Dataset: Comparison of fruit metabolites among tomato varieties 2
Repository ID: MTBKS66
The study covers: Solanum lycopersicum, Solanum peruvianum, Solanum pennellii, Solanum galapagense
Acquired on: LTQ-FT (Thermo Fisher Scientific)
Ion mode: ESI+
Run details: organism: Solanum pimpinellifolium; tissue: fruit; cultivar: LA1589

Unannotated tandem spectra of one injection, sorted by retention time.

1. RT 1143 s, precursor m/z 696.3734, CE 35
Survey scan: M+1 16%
[222.102,95]
[223.163,42]
[236.147,6]
[293.199,100]
[294.272,76]
[457.186,17]
[458.243,39]
[474.238,28]
[475.406,65]
[513.485,9]
[514.366,26]
[515.325,2]
[531.275,21]
[532.283,71]
[678.499,39]
[679.378,69]

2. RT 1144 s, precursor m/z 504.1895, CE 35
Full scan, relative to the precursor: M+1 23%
[325.223,3]
[342.120,100]
[468.150,2]
[486.264,8]

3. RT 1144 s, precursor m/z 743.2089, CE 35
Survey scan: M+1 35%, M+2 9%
[303.141,100]
[345.031,5]
[387.132,2]
[435.136,14]
[447.062,2]
[449.064,6]
[465.050,16]
[489.083,3]
[507.132,2]
[579.186,6]
[580.949,5]
[596.992,15]
[610.894,16]
[693.706,2]
[724.940,4]

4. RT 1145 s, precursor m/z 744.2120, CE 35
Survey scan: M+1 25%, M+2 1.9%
[274.070,5]
[303.239,100]
[304.180,78]
[402.340,7]
[436.159,15]
[464.992,7]
[465.915,10]
[477.036,5]
[516.294,13]
[535.820,7]
[564.785,6]
[582.302,12]
[597.580,22]
[598.396,9]
[612.042,22]
[624.188,4]
[636.104,9]
[677.868,6]
[678.546,5]
[684.172,5]
[689.586,8]
[721.503,11]

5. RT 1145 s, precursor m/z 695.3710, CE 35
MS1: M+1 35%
[221.274,9]
[222.146,80]
[293.208,100]
[294.196,3]
[457.291,36]
[474.268,53]
[513.436,17]
[531.425,52]
[677.429,23]
[678.378,50]

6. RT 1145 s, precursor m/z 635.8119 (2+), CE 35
[221.187,9]
[342.251,15]
[387.215,8]
[397.319,15]
[398.285,6]
[415.253,13]
[473.228,40]
[474.260,47]
[506.039,10]
[549.143,9]
[554.301,12]
[574.553,10]
[575.510,21]
[591.240,33]
[592.490,12]
[599.064,14]
[607.770,6]
[616.655,18]
[617.345,100]
[618.168,30]
[619.871,7]
[913.711,8]

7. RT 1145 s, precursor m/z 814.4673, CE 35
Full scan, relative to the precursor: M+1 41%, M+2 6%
[574.403,14]
[592.354,3]
[605.309,5]
[616.456,6]
[634.453,100]
[652.488,2]
[753.513,6]
[754.423,26]

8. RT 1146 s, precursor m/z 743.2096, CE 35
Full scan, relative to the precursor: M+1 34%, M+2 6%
[303.108,100]
[345.199,5]
[435.117,12]
[448.676,3]
[449.333,2]
[465.041,15]
[477.138,3]
[489.237,3]
[580.529,2]
[597.065,9]
[611.056,19]
[707.177,2]

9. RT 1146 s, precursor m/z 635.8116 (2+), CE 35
[221.156,29]
[222.161,10]
[342.180,24]
[388.274,10]
[395.136,14]
[397.346,30]
[398.410,10]
[415.152,10]
[423.403,17]
[473.233,67]
[474.315,46]
[475.280,10]
[486.119,12]
[525.230,10]
[549.399,11]
[554.189,14]
[575.457,75]
[591.292,65]
[592.285,11]
[603.355,13]
[617.229,100]
[618.278,38]

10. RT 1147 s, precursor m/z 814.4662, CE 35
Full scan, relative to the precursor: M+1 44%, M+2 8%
[383.405,2]
[412.453,7]
[430.409,12]
[472.380,2]
[490.338,5]
[574.394,14]
[592.496,13]
[605.242,4]
[616.387,5]
[633.873,9]
[634.491,83]
[652.508,5]
[753.609,21]
[754.383,100]
[796.387,3]

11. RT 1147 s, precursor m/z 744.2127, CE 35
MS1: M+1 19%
[303.191,39]
[304.159,19]
[344.887,11]
[379.066,36]
[465.417,11]
[510.187,12]
[513.030,13]
[515.541,16]
[516.333,10]
[563.690,11]
[580.212,10]
[581.702,68]
[596.579,89]
[598.200,27]
[612.069,20]
[635.883,18]
[662.773,27]
[677.951,100]
[713.835,44]
[714.813,27]
[725.607,28]
[728.357,22]

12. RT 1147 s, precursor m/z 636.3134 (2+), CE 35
[308.270,13]
[342.087,29]
[370.422,14]
[454.397,14]
[471.238,13]
[473.379,26]
[474.305,85]
[515.070,12]
[535.394,19]
[541.365,16]
[550.388,14]
[574.698,12]
[575.807,39]
[580.421,22]
[582.368,18]
[583.456,21]
[592.016,37]
[600.076,34]
[618.190,100]
[619.745,27]
[623.783,21]
[744.926,33]

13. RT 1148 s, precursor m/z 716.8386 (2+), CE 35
[488.752,36]
[521.337,34]
[537.269,35]
[554.139,33]
[555.066,32]
[587.062,93]
[595.515,42]
[655.893,42]
[672.305,34]
[673.615,31]
[685.114,34]
[691.128,44]
[696.167,37]
[698.194,82]
[844.023,100]
[859.590,34]
[870.793,47]
[926.427,49]
[974.427,65]
[975.311,37]
[1049.439,43]
[1058.370,35]

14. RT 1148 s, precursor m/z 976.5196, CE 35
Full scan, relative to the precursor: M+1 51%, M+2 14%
[545.399,3]
[574.470,11]
[592.467,17]
[634.409,4]
[652.435,4]
[754.393,13]
[814.398,3]
[916.402,100]
[958.447,3]

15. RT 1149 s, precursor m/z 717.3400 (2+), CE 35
[382.324,29]
[393.152,40]
[455.241,38]
[467.872,47]
[490.402,32]
[530.775,28]
[537.194,100]
[541.246,82]
[553.182,37]
[555.280,62]
[556.605,57]
[575.508,56]
[581.066,47]
[637.044,27]
[656.253,41]
[673.401,38]
[675.253,33]
[677.806,27]
[699.308,46]
[828.951,75]
[846.326,48]
[1052.306,34]

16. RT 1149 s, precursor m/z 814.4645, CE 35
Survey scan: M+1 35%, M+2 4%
[383.406,2]
[412.432,8]
[430.429,13]
[472.263,4]
[490.394,4]
[574.409,2]
[592.368,12]
[634.539,6]
[652.427,3]
[754.331,100]
[796.439,3]

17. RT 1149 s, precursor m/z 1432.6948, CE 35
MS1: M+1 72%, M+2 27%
[754.527,3]
[916.489,3]
[1030.521,5]
[1048.526,12]
[1090.541,2]
[1108.502,4]
[1210.586,9]
[1270.517,3]
[1372.498,100]
[1414.528,3]

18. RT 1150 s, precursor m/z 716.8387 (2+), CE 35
[356.505,8]
[386.174,14]
[399.011,10]
[405.264,12]
[423.167,28]
[448.530,13]
[493.036,11]
[536.474,10]
[540.975,10]
[541.821,20]
[554.057,30]
[555.367,30]
[587.211,100]
[588.360,25]
[598.313,11]
[672.313,35]
[698.202,30]
[699.744,10]
[765.538,12]
[894.845,8]
[934.155,9]
[975.600,8]

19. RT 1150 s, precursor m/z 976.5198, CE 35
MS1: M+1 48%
[545.358,3]
[574.463,10]
[592.483,18]
[634.451,3]
[652.378,5]
[754.478,12]
[814.428,2]
[916.404,100]
[958.499,3]

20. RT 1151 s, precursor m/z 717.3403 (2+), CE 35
[413.092,26]
[423.248,44]
[458.885,53]
[492.998,42]
[537.008,47]
[552.329,25]
[553.200,62]
[554.036,34]
[555.238,100]
[573.796,52]
[588.148,96]
[623.969,33]
[635.901,27]
[664.888,37]
[673.278,39]
[684.468,27]
[699.291,94]
[793.522,26]
[794.807,48]
[845.011,60]
[856.526,35]
[1268.678,37]

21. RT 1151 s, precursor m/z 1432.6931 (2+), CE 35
[592.443,2]
[754.540,2]
[916.403,3]
[1030.483,4]
[1048.529,12]
[1108.395,3]
[1210.608,8]
[1270.365,2]
[1372.465,100]
[1414.509,3]

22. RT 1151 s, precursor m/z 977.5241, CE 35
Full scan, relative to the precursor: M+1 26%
[545.377,3]
[574.395,11]
[575.436,4]
[592.447,17]
[593.447,7]
[634.423,4]
[652.324,5]
[754.414,11]
[755.518,6]
[814.385,3]
[916.388,100]
[917.420,50]
[958.387,2]

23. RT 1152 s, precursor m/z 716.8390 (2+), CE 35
[405.264,14]
[423.217,53]
[466.602,18]
[484.171,26]
[494.141,15]
[510.418,15]
[534.103,16]
[536.818,14]
[542.064,35]
[554.142,23]
[555.282,26]
[565.627,13]
[587.157,100]
[588.145,35]
[635.220,21]
[641.178,18]
[650.778,13]
[684.867,15]
[698.345,32]
[699.250,23]
[706.177,18]
[964.873,12]

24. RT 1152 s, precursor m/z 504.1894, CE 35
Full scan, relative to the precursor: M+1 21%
[222.165,2]
[325.257,2]
[342.149,100]
[468.181,2]
[486.200,8]

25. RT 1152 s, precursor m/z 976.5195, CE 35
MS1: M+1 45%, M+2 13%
[545.286,2]
[574.388,11]
[592.368,18]
[634.366,3]
[652.344,6]
[754.360,11]
[814.393,3]
[916.395,100]
[958.451,3]

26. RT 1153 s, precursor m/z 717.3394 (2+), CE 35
[312.041,21]
[424.101,36]
[496.068,25]
[536.987,28]
[538.324,41]
[541.213,31]
[542.440,57]
[552.531,26]
[555.332,55]
[588.325,53]
[657.371,21]
[673.276,73]
[681.353,46]
[685.236,49]
[697.564,100]
[698.969,50]
[699.643,49]
[757.456,21]
[815.421,25]
[883.311,31]
[968.015,24]
[1166.072,30]

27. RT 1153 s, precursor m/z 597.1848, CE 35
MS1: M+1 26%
[273.074,100]
[435.065,21]

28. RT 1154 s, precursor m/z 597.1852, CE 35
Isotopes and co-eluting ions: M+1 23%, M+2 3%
[273.105,100]
[434.989,23]

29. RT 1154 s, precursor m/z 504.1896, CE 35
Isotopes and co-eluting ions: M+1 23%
[222.065,2]
[342.167,100]
[408.282,2]
[468.177,3]
[486.167,8]

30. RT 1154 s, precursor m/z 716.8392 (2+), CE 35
[289.041,46]
[365.985,17]
[386.985,18]
[423.076,22]
[447.959,20]
[450.414,21]
[518.399,19]
[533.500,20]
[536.322,38]
[537.096,32]
[542.055,56]
[554.566,42]
[586.635,42]
[587.473,100]
[588.382,16]
[626.030,27]
[665.826,21]
[671.016,17]
[672.629,30]
[673.331,38]
[698.093,60]
[880.450,25]

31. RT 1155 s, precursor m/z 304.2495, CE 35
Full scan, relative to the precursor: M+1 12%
[224.293,4]
[268.322,2]
[286.267,100]

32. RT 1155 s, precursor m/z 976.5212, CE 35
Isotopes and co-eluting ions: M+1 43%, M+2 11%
[545.396,4]
[574.373,11]
[592.413,17]
[634.436,4]
[652.373,6]
[754.419,10]
[814.358,3]
[915.847,15]
[916.450,100]
[958.448,3]

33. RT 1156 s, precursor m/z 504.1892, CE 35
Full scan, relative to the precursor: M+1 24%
[325.217,3]
[342.139,100]
[468.132,3]
[486.159,8]

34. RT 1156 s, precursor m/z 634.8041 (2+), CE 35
[221.218,34]
[353.151,13]
[386.111,12]
[397.347,25]
[415.262,23]
[423.177,17]
[472.071,34]
[473.200,95]
[479.685,19]
[506.061,25]
[544.157,13]
[553.351,19]
[556.393,17]
[557.192,13]
[574.342,37]
[591.257,23]
[599.315,33]
[603.433,36]
[616.287,100]
[617.261,38]
[708.858,20]
[789.645,15]

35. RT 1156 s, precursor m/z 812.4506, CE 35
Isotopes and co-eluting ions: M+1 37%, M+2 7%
[572.418,9]
[590.472,8]
[632.264,4]
[650.367,3]
[737.067,2]
[737.820,2]
[752.368,100]
[794.405,2]

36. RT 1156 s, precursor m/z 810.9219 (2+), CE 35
[666.020,24]
[667.025,5]
[680.087,88]
[680.938,6]
[722.354,10]
[722.955,13]
[727.633,6]
[736.315,92]
[736.930,100]
[788.047,42]
[789.075,4]
[793.617,15]
[801.686,5]
[994.497,8]
[995.588,4]
[1065.447,16]
[1066.530,8]
[1136.497,4]
[1164.505,28]
[1165.519,17]
[1221.473,13]
[1222.448,7]

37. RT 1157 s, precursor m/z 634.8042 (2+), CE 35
[221.163,24]
[386.226,12]
[397.378,18]
[437.291,11]
[464.317,13]
[472.034,34]
[473.133,63]
[474.341,13]
[479.975,13]
[487.153,11]
[489.179,15]
[506.130,34]
[544.667,14]
[553.124,18]
[556.931,19]
[574.367,88]
[580.952,15]
[598.491,12]
[616.287,100]
[617.233,37]
[618.342,14]
[892.706,28]

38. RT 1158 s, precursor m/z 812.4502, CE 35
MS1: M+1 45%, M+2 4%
[572.320,9]
[590.486,7]
[632.357,3]
[650.415,3]
[752.335,100]
[794.487,2]

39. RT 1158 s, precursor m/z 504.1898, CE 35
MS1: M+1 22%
[325.193,4]
[342.101,100]
[468.202,3]
[486.242,9]

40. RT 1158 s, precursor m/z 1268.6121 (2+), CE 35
[572.318,3]
[590.462,8]
[752.446,7]
[1028.470,4]
[1046.421,9]
[1106.435,3]
[1208.395,100]
[1250.547,3]

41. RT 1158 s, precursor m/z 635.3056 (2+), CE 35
[221.240,24]
[369.240,15]
[393.191,17]
[397.304,47]
[415.093,34]
[417.437,18]
[459.055,14]
[473.053,96]
[474.320,36]
[506.209,31]
[560.344,13]
[569.884,23]
[575.441,67]
[578.045,13]
[583.544,13]
[588.008,24]
[603.437,36]
[617.162,100]
[675.510,14]
[790.319,15]
[892.917,15]
[971.588,16]

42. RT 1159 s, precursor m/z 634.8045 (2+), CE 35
[221.110,5]
[255.093,4]
[362.188,5]
[397.265,9]
[412.549,4]
[423.117,5]
[436.291,10]
[464.336,12]
[472.402,19]
[473.181,13]
[481.198,15]
[485.616,5]
[486.318,6]
[574.412,100]
[575.587,10]
[577.024,4]
[599.307,9]
[600.421,5]
[603.292,9]
[616.318,44]
[617.370,18]
[618.282,3]

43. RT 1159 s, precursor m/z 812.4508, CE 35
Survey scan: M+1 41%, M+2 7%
[572.404,8]
[590.399,7]
[632.301,4]
[650.402,3]
[752.394,100]
[794.466,2]

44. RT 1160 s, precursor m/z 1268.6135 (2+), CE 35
[572.436,2]
[590.434,9]
[752.468,7]
[1028.369,3]
[1046.421,10]
[1076.407,2]
[1088.383,2]
[1106.466,3]
[1208.458,100]
[1250.563,4]

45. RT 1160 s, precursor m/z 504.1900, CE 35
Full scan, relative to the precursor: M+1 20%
[325.251,4]
[342.149,100]
[408.199,2]
[468.143,3]
[486.246,9]

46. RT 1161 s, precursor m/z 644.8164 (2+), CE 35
[238.166,6]
[294.943,5]
[337.261,10]
[362.522,16]
[380.914,9]
[382.323,5]
[396.228,15]
[432.344,11]
[436.035,100]
[437.246,8]
[451.025,8]
[462.109,10]
[475.014,8]
[480.297,47]
[482.418,36]
[528.806,12]
[600.382,11]
[616.024,5]
[626.435,43]
[814.337,7]
[816.846,6]
[1137.240,10]

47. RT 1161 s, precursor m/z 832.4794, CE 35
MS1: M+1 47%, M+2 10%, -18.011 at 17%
[814.302,100]

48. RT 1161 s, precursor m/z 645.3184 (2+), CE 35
[321.378,30]
[383.374,68]
[436.349,100]
[437.370,91]
[478.798,22]
[480.207,37]
[481.259,41]
[488.340,21]
[512.231,22]
[516.972,34]
[527.230,20]
[534.589,33]
[563.535,21]
[564.614,44]
[573.706,39]
[585.056,21]
[600.314,23]
[615.976,96]
[617.408,46]
[626.866,21]
[628.071,53]
[630.202,46]

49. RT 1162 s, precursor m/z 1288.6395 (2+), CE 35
[814.693,7]
[934.354,2]
[1030.451,8]
[1126.522,7]
[1138.029,3]
[1210.532,100]
[1253.078,3]
[1270.487,89]

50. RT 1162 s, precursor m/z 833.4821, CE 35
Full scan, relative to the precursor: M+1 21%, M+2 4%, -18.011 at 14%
[293.302,9]
[323.146,16]
[422.094,10]
[449.868,12]
[475.148,12]
[485.404,16]
[486.257,11]
[531.330,17]
[619.509,6]
[671.031,9]
[719.346,21]
[750.312,4]
[757.414,27]
[767.187,12]
[789.409,26]
[801.354,16]
[810.556,10]
[815.256,100]
[815.913,24]

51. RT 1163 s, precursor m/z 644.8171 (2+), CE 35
[249.112,7]
[301.104,10]
[320.448,9]
[343.240,7]
[363.346,8]
[415.444,11]
[436.097,67]
[464.815,8]
[473.210,7]
[480.319,100]
[482.202,21]
[511.021,9]
[515.686,8]
[521.413,7]
[533.348,9]
[558.189,9]
[600.176,20]
[626.185,72]
[773.080,28]
[808.463,15]
[814.205,9]
[844.573,15]

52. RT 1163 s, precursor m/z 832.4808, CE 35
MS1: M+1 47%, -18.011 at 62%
[771.523,2]
[814.349,100]

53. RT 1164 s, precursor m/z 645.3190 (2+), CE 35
[362.984,68]
[383.076,36]
[416.720,25]
[436.731,100]
[437.380,27]
[446.291,13]
[480.120,10]
[481.120,45]
[483.253,15]
[517.204,11]
[534.736,21]
[547.399,8]
[573.954,23]
[589.224,19]
[601.096,10]
[615.217,15]
[615.908,10]
[627.278,45]
[628.215,9]
[815.254,17]
[910.568,11]
[1270.322,19]

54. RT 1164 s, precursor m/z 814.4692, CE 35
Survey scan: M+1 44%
[574.406,9]
[592.450,7]
[634.371,4]
[652.437,3]
[754.400,100]
[796.444,2]

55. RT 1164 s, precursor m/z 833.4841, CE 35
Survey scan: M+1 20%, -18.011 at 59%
[353.311,15]
[423.500,8]
[490.412,12]
[506.088,16]
[509.519,12]
[626.863,26]
[663.334,9]
[680.861,9]
[687.303,9]
[702.195,22]
[751.002,44]
[758.811,27]
[767.215,54]
[772.341,15]
[798.237,16]
[809.226,76]
[810.415,14]
[815.219,100]
[815.828,36]
[816.759,11]
[818.926,14]
[820.875,17]

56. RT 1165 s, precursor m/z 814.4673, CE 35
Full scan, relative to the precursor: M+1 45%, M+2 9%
[574.479,9]
[592.503,7]
[634.287,5]
[652.379,2]
[754.431,100]

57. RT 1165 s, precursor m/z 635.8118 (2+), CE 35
[204.821,10]
[221.228,9]
[311.424,12]
[353.315,9]
[383.508,10]
[394.226,8]
[395.546,13]
[397.238,13]
[398.369,9]
[415.358,12]
[454.386,17]
[474.285,37]
[482.250,23]
[534.435,15]
[554.614,11]
[574.550,20]
[575.490,100]
[591.478,9]
[592.545,13]
[616.474,11]
[617.316,66]
[618.252,35]

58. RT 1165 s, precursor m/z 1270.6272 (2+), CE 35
[592.488,5]
[754.450,4]
[1030.408,5]
[1048.478,10]
[1090.479,2]
[1108.510,2]
[1210.447,100]
[1252.561,4]

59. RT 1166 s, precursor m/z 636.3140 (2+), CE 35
[305.056,21]
[342.196,26]
[397.446,16]
[398.564,17]
[414.984,15]
[424.170,19]
[474.073,36]
[489.184,23]
[507.337,22]
[514.824,14]
[548.358,13]
[575.523,34]
[576.528,72]
[582.320,33]
[600.194,14]
[608.794,20]
[618.384,100]
[620.278,15]
[623.572,71]
[654.788,15]
[720.855,32]
[905.403,13]

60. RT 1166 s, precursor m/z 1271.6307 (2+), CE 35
[592.490,4]
[593.514,3]
[754.422,4]
[755.551,3]
[1030.340,3]
[1031.570,5]
[1048.532,6]
[1049.589,8]
[1210.471,45]
[1211.475,100]
[1253.500,4]

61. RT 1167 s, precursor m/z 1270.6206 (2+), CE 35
[592.424,5]
[754.514,4]
[1030.536,7]
[1048.505,10]
[1090.326,3]
[1108.437,2]
[1210.448,100]
[1252.522,4]

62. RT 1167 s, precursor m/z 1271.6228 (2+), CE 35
[592.461,6]
[593.567,2]
[754.408,2]
[755.498,2]
[1030.460,4]
[1031.538,6]
[1048.440,5]
[1049.408,9]
[1109.536,2]
[1210.471,54]
[1211.484,100]
[1253.532,4]

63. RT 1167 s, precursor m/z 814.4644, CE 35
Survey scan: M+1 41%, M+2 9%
[574.518,9]
[592.371,8]
[634.407,4]
[652.549,3]
[754.382,100]
[796.432,2]
